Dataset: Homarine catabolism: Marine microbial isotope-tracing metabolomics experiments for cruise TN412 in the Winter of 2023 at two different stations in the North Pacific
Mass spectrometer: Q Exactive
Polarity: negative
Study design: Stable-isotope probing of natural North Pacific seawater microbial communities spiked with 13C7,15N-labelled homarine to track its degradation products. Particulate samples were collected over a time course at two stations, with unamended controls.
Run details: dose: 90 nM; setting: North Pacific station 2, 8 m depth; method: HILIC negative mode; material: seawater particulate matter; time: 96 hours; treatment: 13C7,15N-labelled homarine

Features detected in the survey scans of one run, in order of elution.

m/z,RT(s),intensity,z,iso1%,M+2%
117.020,854,1.4e5,-,-,-
183.067,854,1.4e5,-,-,-
188.057,854,1.3e5,-,-,-
162.078,854,1.3e5,-,-,-
191.057,854,1.2e5,-,-,-
225.089,854,1.2e5,-,-,-
213.089,854,1.2e5,-,-,-
61.003,854,1.2e5,-,-,-
191.093,854,1.2e5,-,-,-
193.073,854,1.1e5,-,-,-
210.059,854,1.1e5,-,-,-
239.105,854,1.1e5,-,-,-
204.089,854,1.0e5,-,-,-
159.030,854,1.0e5,-,-,-
97.003,854,9.8e4,-,-,-
143.035,854,9.8e4,-,-,-
230.105,854,9.7e4,-,-,-
176.046,854,8.8e4,-,-,-
126.030,854,8.7e4,-,-,-
176.082,854,8.3e4,-,-,-
188.094,854,8.2e4,-,-,-
115.014,854,7.9e4,-,-,-
218.105,854,7.4e4,-,-,-
255.100,854,6.9e4,-,-,-
207.088,854,6.8e4,-,-,-
155.045,854,6.7e4,-,-,-
96.019,854,6.4e4,-,-,-
215.094,854,5.7e4,-,-,-
206.068,854,5.4e4,-,-,-
80.000,854,4.9e4,-,-,-
244.084,854,4.9e4,-,-,-
215.105,854,4.6e4,-,-,-
175.098,854,4.5e4,-,-,-
93.033,855,2.6e5,-,-,-
120.019,855,1.9e5,-,-,-
190.974,855,1.6e5,-,-,-
203.093,855,1.1e5,-,-,-
151.050,855,9.6e4,-,-,-
154.061,855,7.9e4,-,-,-
181.072,855,4.8e4,-,-,-
267.100,856,5.0e4,-,-,-
95.060,857,9.7e4,-,-,-
93.019,857,4.8e4,-,-,-
150.959,857,4.5e4,-,-,-
160.070,857,6.4e4,-,-,-
164.082,858,1.6e5,-,-,-
121.028,858,1.1e5,-,-,-
80.024,858,8.4e4,-,-,-
107.060,858,5.8e4,-,-,-
129.045,858,5.2e4,-,-,-
157.011,858,4.5e4,-,-,-
61.017,859,4.8e5,-,-,-
61.001,859,4.6e5,-,-,-
143.107,859,1.2e5,-,-,-
241.012,859,7.5e4,-,-,-
190.081,860,4.5e4,-,-,-
76.987,861,4.3e5,-,-,-
113.035,861,1.7e5,-,-,-
61.003,861,1.1e5,-,-,-
110.024,861,8.3e4,-,-,-
220.084,861,6.4e4,-,-,-
237.124,861,5.1e4,-,-,-
110.035,862,5.1e5,-,-,-
127.050,862,1.3e5,-,-,-
151.062,862,1.1e5,-,-,-
66.017,862,6.1e4,-,-,-
173.977,862,4.6e4,-,-,-
151.070,864,6.2e4,-,-,-
168.077,864,5.1e4,-,-,-
138.019,865,7.7e4,-,-,-
211.912,865,5.1e4,-,-,-
212.235,865,4.8e4,-,-,-
213.089,868,1.1e5,-,-,-
72.008,868,1.1e5,-,-,-
94.040,868,1.0e5,-,-,-
96.032,868,4.7e4,-,-,-
94.029,870,1.9e5,-,-,-
117.020,870,1.6e5,-,-,-
133.984,870,1.4e5,-,-,-
116.939,870,1.3e5,-,-,-
158.054,870,6.1e4,-,-,-
362.051,870,5.8e4,-,-,-
206.068,870,5.4e4,-,-,-
108.032,870,5.4e4,-,-,-
257.115,870,5.2e4,-,-,-
119.043,870,4.9e4,-,-,-
76.990,870,3.8e5,-,-,-
87.019,870,6.7e4,-,-,-
141.066,871,5.7e4,-,-,-
135.038,871,5.1e4,-,-,-
173.083,872,2.8e5,-,-,-
190.073,872,2.0e5,-,-,-
119.060,872,1.9e5,-,-,-
107.037,872,1.2e5,-,-,-
146.054,872,1.1e5,-,-,-
199.062,872,7.9e4,-,-,-
160.070,872,7.8e4,-,-,-
241.084,872,7.3e4,-,-,-
237.089,872,7.1e4,-,-,-
226.073,872,6.8e4,-,-,-
